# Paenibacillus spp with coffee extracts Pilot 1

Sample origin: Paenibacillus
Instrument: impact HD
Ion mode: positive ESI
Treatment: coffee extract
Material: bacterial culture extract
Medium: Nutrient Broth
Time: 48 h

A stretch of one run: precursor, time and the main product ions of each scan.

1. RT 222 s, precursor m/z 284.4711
[70.032,0.117] [110.043,1.000] [112.058,0.084] [120.054,0.092] [156.054,0.406] [162.080,0.102] [166.039,0.068] [169.078,0.092] [174.994,0.185] [185.082,0.106] [207.106,0.168] [211.101,0.481] [212.106,0.078] [217.090,0.097] [228.130,0.115] [231.105,0.068] [235.103,0.269] [253.118,0.088]

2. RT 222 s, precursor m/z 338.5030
[70.032,0.204] [84.050,0.310] [86.066,0.142] [110.043,1.000] [120.055,0.309] [129.076,0.393] [130.039,0.114] [130.060,0.199] [139.098,0.097] [147.090,0.375] [152.121,0.100] [156.054,0.151] [217.116,0.101] [226.112,0.120] [231.106,0.169] [244.151,0.574] [254.185,0.148] [266.146,0.125]

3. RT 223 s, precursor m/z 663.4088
[70.032,0.243] [84.050,0.161] [86.066,0.281] [110.043,0.329] [120.054,0.439] [129.077,0.536] [136.051,0.356] [156.054,0.149] [159.068,0.132] [183.129,0.410] [201.104,0.145] [211.126,0.343] [217.117,0.144] [227.084,0.190] [229.138,1.000] [243.122,0.127] [244.115,0.205] [322.168,0.238]

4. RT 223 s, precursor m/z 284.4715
[70.032,0.185] [95.031,0.073] [110.043,1.000] [111.047,0.088] [120.054,0.179] [129.077,0.105] [142.062,0.071] [156.054,0.552] [162.080,0.155] [166.039,0.074] [169.076,0.124] [174.994,0.156] [185.085,0.099] [207.105,0.098] [211.101,0.527] [228.130,0.159] [235.103,0.349] [253.115,0.116]

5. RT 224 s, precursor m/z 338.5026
[70.031,0.232] [84.049,0.164] [91.025,0.069] [110.043,1.000] [120.054,0.215] [129.077,0.302] [130.062,0.092] [147.090,0.155] [152.120,0.114] [155.064,0.072] [156.057,0.078] [180.079,0.069] [193.078,0.221] [217.117,0.077] [244.151,0.370] [248.133,0.080] [254.186,0.102] [308.185,0.098]

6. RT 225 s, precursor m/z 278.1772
[91.024,0.475] [105.041,0.496] [115.027,0.149] [117.043,0.591] [129.044,0.228] [155.063,0.368] [178.057,0.328] [179.065,0.358] [191.066,1.000] [192.072,0.265] [193.081,0.142] [203.067,0.364] [204.075,0.346] [205.083,0.521] [217.084,0.139] [218.092,0.677] [233.116,0.622] [278.177,0.245]

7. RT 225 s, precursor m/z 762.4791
[70.032,0.108] [86.066,0.070] [120.053,0.037] [183.129,0.486] [184.132,0.081] [211.127,0.167] [229.138,1.000] [230.142,0.135] [324.182,0.105] [342.227,0.036] [393.242,0.078] [421.238,0.326] [422.240,0.077] [439.285,0.107] [440.289,0.046] [506.329,0.078] [534.323,0.088] [535.329,0.044]

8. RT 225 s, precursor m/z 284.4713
[70.031,0.125] [84.049,0.131] [110.044,1.000] [111.045,0.077] [112.060,0.072] [129.077,0.087] [141.077,0.079] [152.048,0.085] [156.054,0.485] [162.080,0.140] [169.078,0.092] [185.084,0.090] [207.105,0.097] [211.101,0.498] [212.103,0.073] [217.090,0.083] [228.130,0.182] [235.103,0.386]

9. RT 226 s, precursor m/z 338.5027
[70.032,0.265] [84.050,0.217] [86.066,0.122] [110.044,1.000] [120.055,0.310] [129.076,0.356] [130.062,0.142] [147.090,0.210] [153.080,0.197] [156.052,0.109] [193.077,0.104] [217.115,0.112] [226.109,0.098] [231.109,0.120] [240.115,0.114] [244.150,0.471] [245.113,0.092] [266.149,0.094]

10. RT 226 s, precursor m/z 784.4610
[70.032,0.046] [86.065,0.124] [110.042,0.051] [120.054,0.113] [129.077,0.127] [136.051,0.069] [155.059,0.047] [183.128,0.110] [211.127,0.098] [217.116,0.064] [229.139,0.102] [244.115,0.109] [245.109,0.056] [256.214,0.046] [278.176,0.063] [671.374,0.106] [782.415,0.051] [784.461,1.000]

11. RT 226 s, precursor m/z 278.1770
[91.024,0.454] [105.041,0.526] [115.027,0.148] [117.043,0.584] [129.044,0.218] [155.063,0.340] [178.057,0.308] [179.065,0.346] [191.066,1.000] [192.072,0.259] [193.081,0.151] [203.067,0.361] [204.074,0.339] [205.082,0.495] [217.084,0.150] [218.092,0.640] [233.116,0.542] [278.177,0.215]

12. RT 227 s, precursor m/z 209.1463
[70.032,0.162] [96.038,0.049] [98.031,0.127] [110.042,0.077] [114.064,0.082] [123.029,0.874] [124.037,0.404] [125.044,0.123] [138.103,0.084] [139.098,0.084] [142.042,0.061] [153.044,0.052] [154.051,0.138] [166.087,0.199] [167.096,1.000] [168.100,0.115] [183.131,0.110] [209.148,0.270]

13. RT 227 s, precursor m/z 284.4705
[70.032,0.135] [110.043,1.000] [111.046,0.076] [112.059,0.084] [130.039,0.069] [138.042,0.060] [156.054,0.477] [162.080,0.121] [166.039,0.076] [169.078,0.073] [185.085,0.066] [207.107,0.077] [211.101,0.513] [217.092,0.060] [228.129,0.091] [235.104,0.263] [239.097,0.066] [253.113,0.092]

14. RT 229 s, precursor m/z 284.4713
[70.031,0.245] [84.049,0.084] [110.043,1.000] [112.059,0.105] [115.059,0.108] [120.054,0.097] [130.041,0.099] [156.054,0.657] [162.080,0.083] [166.038,0.097] [169.078,0.116] [185.082,0.132] [207.106,0.131] [211.101,0.713] [212.107,0.093] [228.127,0.179] [235.104,0.324] [253.112,0.101]

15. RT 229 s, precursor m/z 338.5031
[70.032,0.237] [84.049,0.302] [102.027,0.094] [110.043,1.000] [111.028,0.088] [120.055,0.299] [129.076,0.492] [130.044,0.084] [130.061,0.207] [147.089,0.268] [156.053,0.117] [179.096,0.111] [217.115,0.166] [226.114,0.087] [226.141,0.101] [231.108,0.159] [244.150,0.646] [266.144,0.097]

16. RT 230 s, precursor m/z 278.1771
[91.024,0.473] [105.041,0.524] [115.027,0.166] [117.043,0.595] [129.044,0.244] [155.062,0.429] [168.044,0.303] [178.057,0.311] [179.064,0.364] [191.066,1.000] [192.072,0.271] [203.067,0.412] [204.074,0.336] [205.082,0.510] [217.085,0.168] [218.092,0.637] [233.116,0.539] [278.178,0.220]

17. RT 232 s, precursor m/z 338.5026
[70.032,0.205] [84.050,0.280] [110.043,1.000] [111.046,0.108] [114.028,0.199] [120.054,0.273] [129.077,0.264] [130.060,0.118] [147.088,0.212] [155.067,0.074] [182.095,0.175] [188.050,0.088] [226.142,0.088] [231.111,0.089] [244.151,0.356] [248.134,0.075] [266.145,0.079] [274.138,0.077]

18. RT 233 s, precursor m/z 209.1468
[69.011,0.031] [82.021,0.152] [83.028,0.022] [125.081,1.000] [126.085,0.056] [149.084,0.031] [167.096,0.134] [209.147,0.162]

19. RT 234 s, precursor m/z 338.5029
[70.031,0.218] [84.013,0.111] [84.049,0.246] [110.044,1.000] [120.054,0.286] [129.077,0.365] [130.062,0.095] [147.088,0.255] [156.053,0.092] [180.155,0.107] [192.081,0.128] [217.116,0.151] [226.137,0.106] [231.106,0.153] [244.150,0.328] [249.119,0.117] [266.148,0.129] [292.978,0.105]

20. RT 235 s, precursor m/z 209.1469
[69.011,0.022] [81.013,0.031] [82.021,0.154] [83.028,0.028] [125.081,1.000] [126.085,0.055] [149.084,0.022] [167.096,0.136] [209.146,0.171]

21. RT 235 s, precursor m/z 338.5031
[70.032,0.281] [84.049,0.289] [110.044,1.000] [120.054,0.272] [129.077,0.382] [130.061,0.148] [136.051,0.103] [144.022,0.083] [144.056,0.200] [147.087,0.136] [182.096,0.078] [217.116,0.155] [226.139,0.093] [231.108,0.081] [240.115,0.109] [244.152,0.451] [266.144,0.119] [336.114,0.079]

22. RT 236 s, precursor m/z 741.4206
[86.065,0.030] [183.130,0.034] [211.126,0.029] [227.101,0.121] [231.153,0.045] [255.098,0.528] [256.101,0.074] [283.095,1.000] [284.098,0.174] [285.101,0.024] [380.153,0.835] [381.156,0.222] [382.157,0.037] [465.244,0.082] [466.246,0.027] [493.241,0.180] [494.244,0.069] [606.326,0.031]

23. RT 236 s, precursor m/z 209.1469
[70.032,0.074] [82.021,0.217] [95.031,0.043] [98.031,0.094] [110.042,0.038] [114.064,0.046] [125.081,1.000] [126.085,0.053] [138.104,0.109] [147.064,0.026] [149.086,0.025] [153.044,0.032] [154.051,0.112] [165.118,0.026] [167.096,0.144] [179.097,0.034] [183.130,0.061] [209.147,0.141]

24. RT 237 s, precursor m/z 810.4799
[70.032,0.077] [86.065,0.062] [136.050,0.059] [183.129,0.504] [184.133,0.056] [211.126,0.115] [229.138,1.000] [230.142,0.134] [344.185,0.036] [372.183,0.145] [373.186,0.035] [439.285,0.154] [440.288,0.058] [441.244,0.060] [469.239,0.306] [470.243,0.100] [554.329,0.067] [582.327,0.091]

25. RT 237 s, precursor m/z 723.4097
[70.031,0.178] [86.066,0.227] [110.044,0.191] [120.054,0.260] [129.077,0.193] [136.051,0.134] [155.058,0.094] [156.054,0.103] [183.129,0.173] [211.129,0.234] [227.098,0.104] [229.139,0.265] [255.098,0.704] [283.095,1.000] [284.100,0.250] [380.151,0.759] [381.159,0.161] [493.247,0.115]

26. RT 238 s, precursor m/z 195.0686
[69.011,0.029] [70.031,0.022] [83.029,0.072] [98.030,0.028] [109.011,0.051] [110.043,0.284] [123.016,0.157] [138.042,1.000] [139.044,0.036] [154.051,0.026] [195.069,0.304]

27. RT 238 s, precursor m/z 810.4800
[70.032,0.122] [86.066,0.077] [136.051,0.051] [183.129,0.454] [184.131,0.060] [211.126,0.106] [229.138,1.000] [230.141,0.127] [372.184,0.136] [373.185,0.033] [439.286,0.155] [440.291,0.051] [441.245,0.060] [469.240,0.318] [470.241,0.094] [554.329,0.078] [582.327,0.063] [583.328,0.044]

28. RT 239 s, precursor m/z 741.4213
[86.065,0.076] [120.054,0.083] [129.077,0.055] [136.051,0.040] [183.130,0.069] [211.128,0.083] [227.100,0.122] [229.137,0.119] [231.155,0.074] [255.098,0.515] [256.100,0.090] [283.095,1.000] [284.098,0.186] [380.153,0.857] [381.156,0.216] [465.248,0.083] [493.238,0.146] [494.243,0.081]

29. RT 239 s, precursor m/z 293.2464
[70.032,0.061] [79.022,0.036] [84.048,0.026] [105.041,0.069] [108.041,0.023] [110.043,0.056] [120.054,0.029] [133.076,0.026] [136.075,0.132] [137.083,0.027] [150.092,0.070] [151.100,0.515] [152.104,0.067] [176.122,0.024] [178.124,0.044] [193.151,1.000] [194.154,0.090] [293.247,0.150]

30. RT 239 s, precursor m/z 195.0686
[69.011,0.022] [83.029,0.083] [98.031,0.027] [109.013,0.042] [110.043,0.294] [123.016,0.161] [138.042,1.000] [139.044,0.049] [154.051,0.039] [195.069,0.286]

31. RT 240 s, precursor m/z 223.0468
[73.014,0.045] [84.049,0.061] [91.027,0.047] [95.057,0.041] [110.042,0.124] [132.989,0.051] [151.001,0.098] [169.013,0.100] [188.999,0.048] [190.983,0.696] [192.980,0.056] [196.956,0.078] [207.014,0.443] [208.014,0.078] [208.993,1.000] [209.993,0.134] [210.991,0.086] [214.968,0.040]

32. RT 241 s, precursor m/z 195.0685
[69.012,0.022] [70.032,0.024] [83.029,0.086] [98.031,0.029] [109.012,0.052] [110.043,0.270] [123.016,0.143] [138.042,1.000] [139.046,0.033] [154.051,0.057] [195.068,0.252]

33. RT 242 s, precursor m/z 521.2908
[70.031,0.250] [84.013,0.158] [84.050,0.126] [86.066,0.298] [110.044,0.336] [120.054,0.451] [129.076,0.408] [158.059,0.135] [159.067,0.125] [195.068,0.250] [195.094,0.189] [211.125,0.157] [270.196,0.172] [295.113,0.706] [362.195,0.129] [408.203,1.000] [409.207,0.237] [521.294,0.958]

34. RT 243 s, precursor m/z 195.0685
[70.032,0.037] [83.029,0.071] [98.031,0.025] [109.012,0.043] [110.043,0.303] [123.017,0.165] [124.085,0.024] [138.042,1.000] [139.044,0.034] [154.051,0.038] [195.069,0.238]

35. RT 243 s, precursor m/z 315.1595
[83.030,0.039] [84.050,0.074] [86.067,0.040] [103.025,0.062] [105.041,0.051] [110.044,0.097] [111.026,0.059] [120.056,0.047] [129.078,0.052] [137.046,0.089] [138.054,0.323] [139.057,0.056] [151.065,0.075] [154.136,0.046] [167.096,1.000] [168.100,0.113] [271.167,0.090] [315.157,0.091]

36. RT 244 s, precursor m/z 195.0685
[70.031,0.029] [83.029,0.074] [98.031,0.036] [109.012,0.051] [110.043,0.295] [123.016,0.142] [138.041,1.000] [139.045,0.045] [154.051,0.035] [195.069,0.257]

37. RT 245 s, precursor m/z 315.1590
[70.032,0.080] [79.023,0.080] [84.049,0.107] [95.056,0.094] [103.024,0.115] [105.042,0.100] [109.073,0.110] [110.043,0.234] [112.060,0.071] [120.054,0.147] [129.077,0.204] [137.045,0.086] [138.054,0.230] [139.058,0.078] [147.093,0.076] [151.063,0.069] [154.134,0.075] [167.097,1.000]

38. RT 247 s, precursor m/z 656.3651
[70.032,0.170] [86.066,0.040] [110.043,0.025] [120.055,0.028] [129.077,0.037] [156.080,0.044] [183.129,0.049] [211.125,0.027] [229.138,1.000] [230.142,0.146] [253.142,0.031] [281.137,0.442] [282.140,0.046] [323.216,0.023] [400.216,0.020] [428.216,0.031]

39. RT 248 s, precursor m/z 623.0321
[269.925,0.053] [289.930,0.073] [331.943,0.163] [351.951,0.106] [353.946,0.056] [373.956,0.052] [393.964,0.255] [395.960,0.052] [413.970,0.169] [415.966,0.151] [455.983,0.224] [457.980,0.062] [475.990,0.242] [477.985,0.406] [540.003,1.000] [541.006,0.093] [558.015,0.326] [623.032,0.798]

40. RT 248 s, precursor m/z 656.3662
[70.032,0.145] [86.066,0.038] [110.043,0.032] [120.054,0.050] [129.078,0.058] [156.081,0.026] [171.054,0.032] [183.128,0.055] [195.067,0.026] [217.116,0.037] [229.139,1.000] [230.142,0.100] [244.113,0.027] [253.145,0.025] [254.196,0.070] [281.137,0.396] [282.140,0.056] [428.213,0.027]

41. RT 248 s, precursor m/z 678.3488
[70.031,0.099] [110.044,0.086] [120.054,0.185] [129.077,0.087] [136.051,0.140] [155.059,0.098] [207.095,0.096] [211.123,0.088] [217.111,0.098] [229.137,0.174] [256.214,0.097] [382.166,0.150] [422.200,0.111] [468.211,0.077] [495.256,0.104] [565.262,0.599] [566.264,0.168] [678.349,1.000]

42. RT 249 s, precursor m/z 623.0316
[269.923,0.051] [289.932,0.075] [329.947,0.054] [331.943,0.138] [351.952,0.116] [353.946,0.049] [373.954,0.051] [393.964,0.264] [413.971,0.160] [415.965,0.148] [455.983,0.226] [457.977,0.063] [475.989,0.242] [477.985,0.406] [540.004,1.000] [541.007,0.096] [558.014,0.351] [623.032,0.775]

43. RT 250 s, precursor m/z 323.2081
[70.031,0.205] [82.033,0.139] [84.050,0.141] [86.065,0.156] [110.043,0.564] [129.076,0.109] [136.087,0.148] [138.104,1.000] [202.080,0.169] [208.081,0.159] [231.111,0.143] [238.092,0.222] [251.197,0.206] [268.109,0.130] [295.191,0.162] [297.205,0.286] [321.193,0.282] [323.208,0.176]

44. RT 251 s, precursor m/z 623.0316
[287.936,0.048] [289.931,0.083] [290.914,0.051] [331.944,0.117] [351.951,0.094] [353.948,0.046] [393.963,0.242] [395.960,0.045] [413.970,0.154] [415.967,0.133] [455.984,0.178] [457.977,0.058] [475.989,0.228] [477.985,0.386] [540.003,1.000] [541.007,0.101] [558.014,0.303] [623.031,0.783]

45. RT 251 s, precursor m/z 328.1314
[208.080,0.149] [209.089,0.105] [215.092,0.092] [227.089,0.141] [229.088,0.139] [238.095,0.822] [239.101,0.116] [245.103,0.353] [257.102,0.302] [258.109,0.130] [259.100,0.365] [266.111,0.084] [268.106,0.994] [269.110,0.177] [275.114,0.190] [277.112,0.118] [289.113,0.177] [298.118,1.000]

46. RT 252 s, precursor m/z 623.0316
[125.966,0.058] [289.931,0.078] [290.915,0.051] [331.944,0.144] [333.939,0.053] [351.951,0.119] [393.962,0.270] [395.959,0.051] [413.970,0.173] [415.966,0.154] [455.982,0.227] [457.979,0.066] [475.989,0.255] [477.985,0.394] [540.003,1.000] [541.005,0.086] [558.016,0.330] [623.031,0.818]

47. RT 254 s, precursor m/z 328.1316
[84.050,0.097] [110.044,0.254] [120.051,0.098] [129.076,0.100] [181.112,0.246] [215.092,0.144] [228.100,0.109] [238.095,0.684] [245.104,0.229] [247.098,0.110] [257.103,0.215] [258.109,0.103] [259.102,0.354] [268.106,1.000] [275.115,0.203] [289.112,0.207] [298.119,0.825] [326.134,0.118]

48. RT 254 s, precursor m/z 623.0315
[125.966,0.052] [269.923,0.055] [289.931,0.085] [329.948,0.063] [331.944,0.156] [351.951,0.105] [373.956,0.057] [393.963,0.255] [413.971,0.178] [415.967,0.149] [455.983,0.222] [457.979,0.072] [475.990,0.262] [477.985,0.421] [540.004,1.000] [541.006,0.093] [558.015,0.347] [623.032,0.821]

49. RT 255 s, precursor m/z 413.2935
[70.032,0.060] [84.049,0.039] [86.066,0.035] [110.045,0.093] [120.054,0.073] [129.077,0.062] [142.062,0.933] [143.065,0.073] [144.076,0.065] [241.139,0.201] [242.142,0.029] [254.197,1.000] [255.199,0.236] [256.208,0.059] [301.165,0.045] [355.204,0.036] [366.239,0.030] [413.292,0.127]

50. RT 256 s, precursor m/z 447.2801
[70.031,0.039] [84.049,0.021] [110.043,0.054] [120.053,0.023] [129.076,0.058] [132.055,0.027] [142.062,0.674] [143.065,0.073] [144.078,0.049] [178.067,0.024] [195.065,0.021] [254.197,1.000] [255.200,0.208] [256.202,0.027] [275.124,0.140] [276.129,0.045] [355.210,0.023] [447.281,0.058]

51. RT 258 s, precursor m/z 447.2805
[70.032,0.093] [84.012,0.051] [84.050,0.093] [86.065,0.099] [110.043,0.156] [120.053,0.094] [129.078,0.098] [142.062,0.631] [143.064,0.126] [144.078,0.140] [178.067,0.082] [195.069,0.095] [254.196,1.000] [255.201,0.236] [256.210,0.060] [259.155,0.097] [275.125,0.077] [447.276,0.060]

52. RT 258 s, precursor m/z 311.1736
[81.039,0.073] [84.050,0.056] [95.055,0.098] [98.946,0.104] [110.043,0.126] [120.054,0.061] [140.025,0.070] [167.038,0.538] [168.044,0.062] [185.050,1.000] [186.053,0.098] [191.088,0.083] [195.036,0.099] [209.099,0.275] [213.049,0.158] [248.103,0.120] [266.114,0.410] [267.119,0.094]

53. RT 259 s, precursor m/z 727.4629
[72.048,0.172] [86.065,0.111] [157.110,0.105] [171.089,0.080] [185.108,0.113] [295.152,0.344] [296.154,0.123] [313.165,0.499] [314.165,0.095] [366.230,0.076] [384.241,0.096] [394.227,0.853] [395.225,0.186] [396.238,0.082] [412.238,1.000] [413.243,0.323] [483.277,0.619] [484.279,0.218]

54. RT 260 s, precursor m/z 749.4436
[86.064,0.019] [110.043,0.016] [120.054,0.015] [156.053,0.017] [183.129,0.018] [211.127,0.016] [235.130,0.019] [245.113,0.023] [461.314,0.015] [523.266,0.038] [590.355,0.024] [592.334,0.021] [636.360,0.198] [637.365,0.062] [638.366,0.017] [705.419,0.019] [731.432,0.019] [749.444,1.000]

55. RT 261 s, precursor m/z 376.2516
[125.045,0.032] [126.029,0.032] [191.099,0.017] [208.126,0.060] [209.111,0.224] [210.112,0.031] [218.111,0.093] [219.096,0.029] [275.162,0.139] [276.166,0.031] [292.190,0.306] [293.175,0.165] [294.178,0.035] [302.175,0.353] [303.178,0.072] [343.217,0.014] [358.240,0.036] [376.251,1.000]

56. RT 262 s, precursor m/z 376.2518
[125.045,0.044] [126.029,0.037] [191.098,0.019] [208.127,0.066] [209.111,0.262] [210.112,0.039] [218.112,0.117] [219.096,0.035] [274.178,0.019] [275.162,0.165] [276.166,0.034] [292.190,0.344] [293.175,0.190] [294.178,0.033] [302.175,0.398] [303.178,0.084] [358.239,0.035] [376.251,1.000]

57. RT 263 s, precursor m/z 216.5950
[98.945,1.000] [110.042,0.697] [116.961,0.428] [130.041,0.779] [131.044,0.306] [132.061,0.371] [134.976,0.286] [150.943,0.231] [153.001,0.238] [155.057,0.292] [158.070,0.265] [176.039,0.228] [187.106,0.224] [192.071,0.514] [194.051,0.320] [206.086,0.320] [209.081,0.310]

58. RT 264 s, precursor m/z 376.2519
[125.045,0.059] [126.029,0.035] [191.098,0.022] [208.127,0.090] [209.111,0.297] [210.113,0.047] [218.111,0.143] [219.097,0.048] [274.178,0.024] [275.162,0.189] [276.165,0.048] [292.190,0.371] [293.176,0.201] [294.177,0.040] [302.175,0.428] [303.177,0.095] [358.238,0.043] [376.252,1.000]

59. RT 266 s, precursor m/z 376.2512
[84.050,0.104] [98.947,0.054] [110.044,0.093] [120.054,0.062] [126.029,0.048] [129.077,0.119] [208.127,0.153] [209.109,0.291] [210.091,0.047] [218.111,0.130] [274.177,0.053] [275.162,0.153] [292.189,0.395] [293.174,0.196] [294.180,0.052] [302.175,0.316] [303.178,0.094] [376.252,1.000]

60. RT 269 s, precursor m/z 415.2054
[91.023,0.065] [107.057,0.104] [108.061,0.020] [117.043,0.028] [119.059,1.000] [120.062,0.142] [135.056,0.128] [136.059,0.022]

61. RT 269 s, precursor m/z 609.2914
[107.057,0.042] [119.059,0.607] [120.061,0.053] [129.029,0.030] [135.056,0.233] [136.058,0.043] [138.041,0.077] [147.041,0.029] [195.068,1.000] [196.072,0.107] [281.124,0.026] [415.201,0.029] [437.189,0.038] [494.189,0.035]

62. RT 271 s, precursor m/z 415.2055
[91.023,0.067] [107.057,0.140] [110.044,0.026] [119.059,1.000] [120.062,0.104] [133.038,0.035] [135.056,0.113] [155.058,0.026] [315.171,0.021]

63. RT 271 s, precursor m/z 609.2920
[91.025,0.021] [107.058,0.043] [110.044,0.023] [119.059,0.498] [120.061,0.076] [129.030,0.022] [135.056,0.240] [136.058,0.049] [138.041,0.062] [147.042,0.022] [195.069,1.000] [196.071,0.138] [281.127,0.032] [369.187,0.022] [371.204,0.021] [415.205,0.024] [437.184,0.044]

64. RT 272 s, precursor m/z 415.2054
[70.032,0.133] [84.048,0.075] [91.024,0.052] [107.058,0.160] [110.044,0.170] [117.046,0.054] [119.059,1.000] [120.062,0.147] [129.079,0.104] [135.056,0.138] [136.052,0.054] [155.060,0.156] [175.096,0.057] [279.156,0.082] [297.162,0.048] [315.174,0.139] [353.196,0.053] [371.203,0.062]

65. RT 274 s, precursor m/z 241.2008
[69.036,0.033] [81.039,0.064] [83.029,0.033] [83.054,0.072] [93.041,0.062] [97.034,0.058] [98.031,0.030] [98.946,1.000] [110.044,0.050] [116.959,0.399] [120.053,0.062] [121.075,0.047] [134.973,0.250] [135.090,0.035] [152.986,0.058] [154.050,0.065] [155.055,0.031] [157.992,0.038]

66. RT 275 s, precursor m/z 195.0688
[83.028,0.101] [98.031,0.035] [109.012,0.032] [110.044,0.269] [111.046,0.021] [123.017,0.176] [124.087,0.027] [138.042,1.000] [139.044,0.036] [154.049,0.025] [195.068,0.273]

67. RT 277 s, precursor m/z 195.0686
[83.029,0.073] [98.031,0.032] [107.032,0.343] [108.039,0.063] [109.012,0.051] [109.048,0.034] [110.044,0.289] [123.017,0.164] [135.066,0.056] [136.074,0.053] [138.042,1.000] [139.044,0.040] [150.092,0.045] [151.100,0.186] [152.104,0.027] [154.050,0.031] [193.151,0.069] [195.068,0.234]

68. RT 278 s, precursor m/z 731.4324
[86.066,0.048] [136.051,0.040] [137.032,0.039] [169.114,0.044] [197.109,0.051] [226.103,0.067] [263.125,0.046] [339.237,0.045] [357.195,0.037] [360.185,0.110] [459.253,0.087] [572.342,0.092] [600.323,0.043] [618.346,0.333] [619.346,0.067] [620.355,0.041] [622.030,0.039] [731.432,1.000]

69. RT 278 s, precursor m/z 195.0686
[83.028,0.068] [107.032,0.835] [108.040,0.195] [109.012,0.047] [109.048,0.077] [110.044,0.275] [123.016,0.165] [135.067,0.150] [136.074,0.117] [138.042,1.000] [149.084,0.053] [150.092,0.102] [151.100,0.434] [152.103,0.041] [154.051,0.038] [178.126,0.072] [193.151,0.177] [195.068,0.255]

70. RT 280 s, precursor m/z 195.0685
[83.029,0.082] [107.032,0.680] [108.039,0.166] [109.012,0.045] [109.047,0.072] [110.044,0.281] [121.049,0.048] [123.017,0.160] [135.067,0.141] [136.074,0.100] [138.042,1.000] [139.044,0.038] [149.083,0.041] [150.092,0.085] [151.099,0.439] [178.126,0.048] [193.151,0.118] [195.069,0.266]

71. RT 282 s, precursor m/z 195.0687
[70.032,0.029] [83.029,0.090] [107.032,0.269] [108.040,0.200] [109.011,0.044] [109.049,0.041] [110.043,0.312] [121.050,0.040] [123.017,0.158] [135.067,0.098] [136.074,0.058] [138.042,1.000] [149.084,0.034] [150.091,0.122] [151.100,0.228] [154.049,0.035] [193.151,0.094] [195.068,0.256]

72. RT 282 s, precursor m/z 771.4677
[70.033,0.054] [84.049,0.060] [86.065,0.315] [120.055,0.057] [155.058,0.201] [198.105,0.050] [254.194,0.081] [279.148,0.050] [313.063,0.051] [320.151,1.000] [321.152,0.269] [322.153,0.087] [339.220,0.214] [340.224,0.068] [372.191,0.051] [433.238,0.095] [437.187,0.057] [768.463,0.084]

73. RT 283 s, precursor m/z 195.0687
[83.029,0.088] [107.032,0.155] [108.040,0.326] [109.012,0.038] [109.047,0.071] [110.043,0.275] [123.017,0.166] [135.067,0.134] [136.075,0.067] [138.042,1.000] [139.044,0.036] [149.084,0.040] [150.092,0.140] [151.100,0.311] [154.051,0.037] [178.126,0.033] [193.150,0.109] [195.068,0.242]

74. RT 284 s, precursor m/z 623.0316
[287.935,0.041] [289.930,0.070] [290.915,0.048] [331.944,0.119] [351.951,0.094] [353.947,0.045] [373.955,0.045] [393.963,0.224] [413.972,0.145] [415.967,0.131] [455.983,0.204] [457.978,0.071] [475.990,0.212] [477.985,0.366] [540.003,1.000] [541.006,0.095] [558.014,0.297] [623.031,0.737]
